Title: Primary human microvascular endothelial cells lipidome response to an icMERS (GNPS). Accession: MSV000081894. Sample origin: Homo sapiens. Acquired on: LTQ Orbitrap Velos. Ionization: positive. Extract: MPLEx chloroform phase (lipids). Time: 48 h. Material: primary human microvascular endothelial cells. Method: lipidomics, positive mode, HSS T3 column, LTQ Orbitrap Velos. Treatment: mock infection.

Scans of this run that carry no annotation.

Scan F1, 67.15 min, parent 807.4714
# m/z;intensidade
184.0387;18
185.0399;5
339.9806;15
371.0147;8
372.0156;4
433.4237;13
538.3008;4
552.1071;4
566.1442;4
580.1453;7
594.3585;5
608.2842;6
622.2759;6
636.3166;6
650.3567;7
664.2267;7
678.3330;5
692.2801;5
706.4489;5
720.3944;3
748.6455;3
751.6421;8
788.8168;14
790.3271;100

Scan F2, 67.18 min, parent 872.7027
# m/z;intensidade
184.0392;86
616.6797;4
687.7078;100
763.4723;6
812.8985;8
813.7980;5
814.8633;5
836.9458;5
840.7920;4
853.8710;14
854.9295;46
855.8157;5

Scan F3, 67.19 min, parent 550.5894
# m/z;intensidade
242.2479;1
256.2631;1
270.2786;1
284.2943;27
294.3148;2
296.3305;2
298.3099;2
300.3254;3
312.3255;1
326.3412;1
340.3565;1
532.5840;2
550.5895;100

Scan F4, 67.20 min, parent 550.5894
# m/z;intensidade
256.3103;4
284.3424;100
312.3569;6
340.4079;4
532.6564;18
533.6697;5

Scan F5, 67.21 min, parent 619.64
# m/z;intensidade
191.2160;3
561.7117;4
577.6385;3
583.6619;20
592.7003;4
600.6486;7
601.6682;100
602.6242;5

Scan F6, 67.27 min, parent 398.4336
# m/z;intensidade
310.3461;97
311.3544;6
312.3617;10
328.3565;78
338.3772;5
354.4083;4
398.4345;100

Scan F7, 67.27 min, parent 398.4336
# m/z;intensidade
310.4337;100
311.3994;75
312.4010;6
328.4018;63
338.4404;4
354.4620;4
380.4559;4

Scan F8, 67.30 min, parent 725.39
# m/z;intensidade
248.1795;3
333.3199;31
339.9284;26
351.3307;100
361.3044;8
362.3553;9
364.2590;40
365.2595;26
516.6261;6
524.5886;11
585.5130;3
594.5102;4
599.6696;3
608.6628;3
613.4945;10
627.5704;7
666.6559;5
667.6413;9
668.6094;6
669.5630;92
681.7220;5
689.7097;3
690.7673;5
692.7222;3
693.6597;4
697.7065;6
706.7705;37
707.7092;80
708.4970;78

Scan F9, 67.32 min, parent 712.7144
# m/z;intensidade
412.4937;6
413.3737;6
438.4310;3
439.3665;4
551.5859;4
579.6702;5
600.6578;6
611.7547;5
629.8340;4
654.8094;6
655.8350;10
656.6288;100
657.5983;5
659.7396;3
677.8123;5
685.7245;3
694.7004;34
695.7097;12

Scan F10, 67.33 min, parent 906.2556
# m/z;intensidade
124.9994;3
147.0653;5
149.0445;16
184.0729;100
207.0320;5
221.0838;27
225.0425;13
239.0944;8
266.9984;5
281.0504;19
285.0090;9
299.0611;13
341.0169;31
355.0692;38
359.0276;24
400.9836;7
415.0358;7
429.0877;12

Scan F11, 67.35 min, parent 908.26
# m/z;intensidade
124.9994;3
147.0651;6
149.0445;20
184.0729;100
185.0764;9
207.0319;4
221.0838;29
222.0845;5
223.0807;4
225.0425;13
226.0432;3
239.0942;8
266.9988;5
281.0504;16
282.0507;7
283.0480;5
285.0087;8
299.0609;12
300.0609;4
301.0583;4
341.0166;23
342.0169;9
343.0150;11
355.0693;28
356.0698;13
357.0668;13
359.0278;17
360.0280;8
361.0261;8
400.9834;5
402.9844;4
415.0368;4
417.0356;4
429.0877;6
430.0892;3
431.0856;6

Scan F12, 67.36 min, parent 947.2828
# m/z;intensidade
549.4794;8
599.6467;33
600.6385;9
613.5042;59
614.6138;12
615.5955;7
649.6313;13
650.5626;7
756.7443;9
771.8947;7
774.7640;7
828.9021;9
829.8041;11
830.8253;11
858.9059;7
866.1024;9
873.9855;10
875.9631;12
876.9206;12
883.8881;7
885.1044;7
887.1333;18
888.0692;18
888.9139;8
889.9158;7
892.0211;13
894.0198;45
894.9439;16
901.0344;7
911.0323;29
912.0238;25
913.0032;8
915.0593;16
928.9470;91
930.0136;100
930.9468;8

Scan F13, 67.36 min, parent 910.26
# m/z;intensidade
147.0656;20
149.0446;73
151.0412;23
184.0731;100
185.0769;18
207.0324;17
221.0840;90
222.0842;37
223.0805;47
225.0426;48
227.0390;23
239.0945;27
281.0507;50
282.0512;28
283.0478;43
285.0091;25
287.0060;20
299.0613;36
300.0616;18
301.0583;30
341.0167;54
342.0179;41
343.0149;80
344.0150;27
355.0695;62
356.0698;55
357.0668;100
358.0675;34
359.0295;45
360.0280;31
361.0252;54
362.0265;18
402.9821;21
417.0337;21
431.0865;35
432.0863;17

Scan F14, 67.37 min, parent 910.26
# m/z;intensidade
267.0547;6
268.9753;4
281.0809;9
282.1013;5
283.0979;11
285.0370;4
341.0552;13
342.0627;13
343.0121;19
344.0199;7
345.0558;5
355.0974;32
356.0876;25
357.1071;46
358.0892;18
359.0755;15
361.0254;4
429.1255;41
430.1296;49
431.1216;100
432.0786;46
433.0920;37
504.2314;3
505.1661;8
506.1480;4
507.1121;3
891.9595;13
893.1794;21

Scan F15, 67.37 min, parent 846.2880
# m/z;intensidade
124.9995;6
147.0653;11
149.0445;36
167.0550;4
184.0730;100
207.0320;18
209.0112;5
221.0839;68
225.0426;52
239.0944;22
281.0504;29
285.0091;4
295.1021;4
299.0610;22
355.0692;4

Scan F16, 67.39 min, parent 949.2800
# m/z;intensidade
583.6437;10
599.7607;17
600.6853;15
613.5553;27
640.0240;8
649.8008;9
651.7093;15
664.9296;9
665.6783;9
717.8340;12
743.9260;13
759.7900;8
774.7836;10
792.2945;9
862.0367;11
868.1198;10
875.9001;15
876.8716;11
877.9077;13
878.9555;9
885.9293;13
888.9008;10
890.0584;24
891.1181;9
892.0395;9
894.0637;13
895.2180;14
896.0431;22
910.9664;12
912.9936;9
914.0363;32
915.0737;9
931.0104;100
931.9610;93
933.0636;10
941.2126;8

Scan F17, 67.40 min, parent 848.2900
# m/z;intensidade
147.0653;16
149.0445;50
150.0424;4
151.0414;5
167.0547;5
184.0726;23
207.0322;20
208.0315;6
209.0128;3
209.0272;4
221.0838;100
222.0844;24
223.0804;24
225.0425;66
226.0424;15
227.0387;14
239.0944;31
240.0947;8
241.0907;7
281.0506;31
282.0519;10
283.0479;13
295.1020;20
296.1020;7
297.1010;7
299.0609;23
300.0610;7
301.0587;10
355.0690;6
357.0667;6
369.1214;6
371.1178;4

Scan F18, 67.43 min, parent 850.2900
# m/z;intensidade
147.0651;19
149.0445;56
150.0434;9
151.0412;17
167.0549;7
184.0731;50
185.0759;3
207.0320;20
208.0331;8
209.0276;10
221.0839;100
222.0843;46
223.0805;56
224.0816;8
225.0424;65
226.0426;24
227.0388;31
228.0379;6
239.0944;32
240.0960;14
241.0909;17
281.0500;27
282.0508;18
283.0475;29
284.0482;8
295.1025;12
296.1028;8
297.1007;14
298.0971;3
299.0609;20
300.0609;13
301.0582;20
302.0588;6
356.0672;4
357.0685;8
371.1191;4

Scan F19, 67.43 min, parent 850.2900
# m/z;intensidade
184.0671;9
207.0690;17
208.0186;9
209.0135;19
210.0524;7
211.0764;7
221.0870;83
222.1019;46
223.0588;58
224.1864;12
225.0444;14
226.0192;6
227.0442;7
239.0501;8
240.0193;7
281.1093;18
282.0768;15
283.0926;19
295.0854;56
296.1122;51
297.1137;77
298.0751;22
299.0410;15
369.1244;41
370.1474;48
371.1158;100
372.1215;37
373.1170;27
445.1156;14
446.2485;7
520.2352;5
521.3387;6
576.6501;7
793.8362;7
831.8254;25
833.1236;97

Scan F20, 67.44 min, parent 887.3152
# m/z;intensidade
502.6104;13
504.5684;13
531.5984;39
563.5598;7
575.5756;10
589.6049;7
591.4747;8
592.3738;5
604.5817;5
615.7194;9
617.6871;5
619.8215;8
620.5617;8
631.5703;6
632.5925;8
672.7910;5
729.8577;5
746.6921;6
770.9723;8
801.1473;7
828.0093;28
829.0349;22
829.9774;9
830.9022;13
832.0477;5
842.9091;5
844.8497;8
845.8378;9
852.0839;10
853.0302;9
853.9486;8
856.0674;8
856.9240;6
869.9442;89
870.9397;100
871.9601;31

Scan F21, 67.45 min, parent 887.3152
# m/z;intensidade
95.0850;7
105.9795;6
120.9650;10
164.0071;6
184.0730;100
185.0766;9
253.1752;5
255.2297;7
268.2962;10
283.2594;8
304.3362;5
325.7260;5
465.4633;5
500.5540;5
737.0266;5
754.7587;5
868.8663;14
879.2518;5

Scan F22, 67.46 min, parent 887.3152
# m/z;intensidade
392.4326;4
561.0832;4
562.2194;4
563.4055;10
600.5000;4
604.6988;6
630.5673;4
631.6015;6
701.9660;4
702.8206;9
729.7641;4
742.8290;4
757.9743;4
768.8498;4
784.9788;4
787.9030;5
800.0330;5
812.8629;4
814.0056;6
824.9490;4
826.8812;18
827.8970;21
828.8749;9
829.7806;8
840.8838;7
841.8690;5
843.0375;6
843.7357;14
844.7740;5
850.7519;13
851.9423;13
854.9131;8
855.9355;6
868.8850;100
869.8459;95
870.8585;8

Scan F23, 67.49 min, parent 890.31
# m/z;intensidade
389.3542;18
474.5511;10
500.4998;5
502.4117;100
523.5925;4
563.6025;3
570.7227;5
576.6085;5
588.4827;4
591.5886;8
603.8550;4
606.6172;6
618.7847;4
619.4735;4
644.7369;4
687.5903;5
705.6477;8
748.8453;5
749.7467;6
803.6882;4
804.8900;5
829.7946;8
830.9951;7
831.9307;5
832.9886;7
834.8929;4
844.7059;4
846.8499;4
854.1788;4
854.9647;4
856.0698;4
857.9589;5
858.8983;5
871.9328;33
872.8538;64
873.8402;6

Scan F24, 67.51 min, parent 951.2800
# m/z;intensidade
487.9703;5
524.9234;6
525.6671;13
542.5259;6
581.5765;7
613.5257;7
614.5629;7
615.5587;5
651.8647;8
652.7681;7
668.5867;6
679.4857;6
681.3215;5
683.7594;7
762.8226;5
766.6772;5
767.7209;5
839.8022;7
849.9731;6
863.9296;7
877.2096;13
890.9428;7
891.9463;13
892.8734;9
893.9406;11
895.8560;8
904.8057;5
906.0284;10
907.9649;7
915.0666;11
915.9744;32
916.7377;6
918.8987;10
932.8828;72
933.9161;100
934.6934;13

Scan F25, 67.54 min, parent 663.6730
# m/z;intensidade
551.4028;13
607.4692;100
608.3439;3
645.7838;24
646.7948;7

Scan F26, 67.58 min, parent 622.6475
# m/z;intensidade
95.0851;2
97.1006;2
109.1007;2
111.1164;1
123.1165;3
137.1321;1
265.2535;1
267.2676;14
280.2976;1
284.2941;2
294.3147;1
296.3300;1
298.3095;14
310.3100;1
312.3252;4
323.3301;10
340.3567;1
352.3906;1
354.3724;8
366.3719;1
368.3874;2
548.6149;1
587.6175;1
604.6378;32
622.6476;100

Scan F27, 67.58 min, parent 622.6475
# m/z;intensidade
167.1275;4
267.2859;9
298.2758;17
312.3367;3
323.3698;10
354.3641;14
548.6540;3
569.6477;10
587.5966;100
604.6913;53
605.6281;42

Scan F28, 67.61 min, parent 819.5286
# m/z;intensidade
322.0117;19
445.5038;64
462.6768;6
463.5477;100
634.7108;6
800.9532;9
801.9099;17
802.5952;17

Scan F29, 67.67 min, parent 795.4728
# m/z;intensidade
184.0633;11
339.9549;16
393.3935;6
403.4309;40
421.3881;100
493.3514;4
654.6511;14
711.6395;3
738.7515;10
739.6681;20
759.8341;5
776.7720;21
777.7953;46
778.5366;28

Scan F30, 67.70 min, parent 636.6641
# m/z;intensidade
267.2693;7
268.3074;6
281.3500;3
282.3018;4
284.3007;4
295.3300;4
296.3261;11
297.2641;5
309.3520;5
324.3678;3
340.4022;12
353.4179;5
368.4063;4
380.4127;6
576.6552;5
580.6123;6
583.7669;3
590.6801;7
600.7356;4
601.6871;19
602.7951;5
604.8034;3
618.7047;100
619.6709;51

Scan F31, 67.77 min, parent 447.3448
# m/z;intensidade
99.1286;20
141.1248;74
149.1165;5
289.1112;100
307.1739;33

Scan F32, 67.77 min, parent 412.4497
# m/z;intensidade
282.3150;69
283.3227;9
284.3307;32
300.3254;100
368.4245;4
412.4507;81

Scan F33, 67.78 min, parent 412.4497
# m/z;intensidade
283.3300;54
284.3422;35
300.3648;100
301.0287;4

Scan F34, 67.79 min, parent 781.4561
# m/z;intensidade
340.0050;18
389.4404;40
392.4101;5
407.4221;100
721.8353;3
723.7658;4
724.8423;5
725.7073;23
745.9965;4
746.8994;5
762.8929;18
763.9389;47
764.6492;23

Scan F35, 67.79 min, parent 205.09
# m/z;intensidade
149.1326;100
153.9628;57
157.1552;71
161.0603;78

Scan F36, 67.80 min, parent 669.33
# m/z;intensidade
97.1004;3
109.1009;6
123.1165;4
137.1331;3
149.0598;3
207.1018;5
283.2653;4
295.2983;7
323.3284;5
324.3621;10
328.3569;12
352.3932;27
353.3967;6
356.3868;10
357.3897;4
370.3666;6
380.4228;17
381.4309;3
398.3982;94
399.4015;21
412.4155;5
426.4299;100
427.4335;25
440.4448;5
454.4622;11
455.4649;3
468.4742;3
634.6818;7
635.6854;3
650.6888;5

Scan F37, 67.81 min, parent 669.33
# m/z;intensidade
277.3172;5
295.2577;50
328.3621;12
340.1217;26
344.1866;6
352.3739;14
368.3846;12
372.4185;6
384.4673;4
398.4123;48
399.4258;14
412.4201;4
417.4861;5
426.4772;58
427.4864;18
440.5200;6
524.6100;49
538.6544;23
543.6415;4
550.6708;5
551.6002;7
552.6370;9
606.7245;6
608.7650;4
609.6605;4
611.7138;7
612.8878;4
613.5826;10
624.8105;4
632.8297;5
633.8328;7
634.7861;9
635.7979;5
650.7388;99
651.7369;100
652.3956;61

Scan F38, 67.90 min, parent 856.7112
# m/z;intensidade
184.0335;100
715.7108;12
796.9433;6
798.9388;4
824.8502;4
837.9245;9
838.8837;35
839.7767;9

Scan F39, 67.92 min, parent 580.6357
# m/z;intensidade
268.2945;14
272.3036;46
282.3107;9
296.2957;18
300.3266;76
301.3208;15
314.3030;20
328.3737;56
352.4093;9
356.4232;40
357.4226;11
481.5550;9
519.6099;36
520.5526;50
545.5718;18
548.5708;19
561.7384;14
562.6503;100
563.6222;79

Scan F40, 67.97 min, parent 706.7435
# m/z;intensidade
97.1010;4
109.1009;4
111.1166;4
123.1168;5
184.0730;100
688.7143;4
706.7514;29
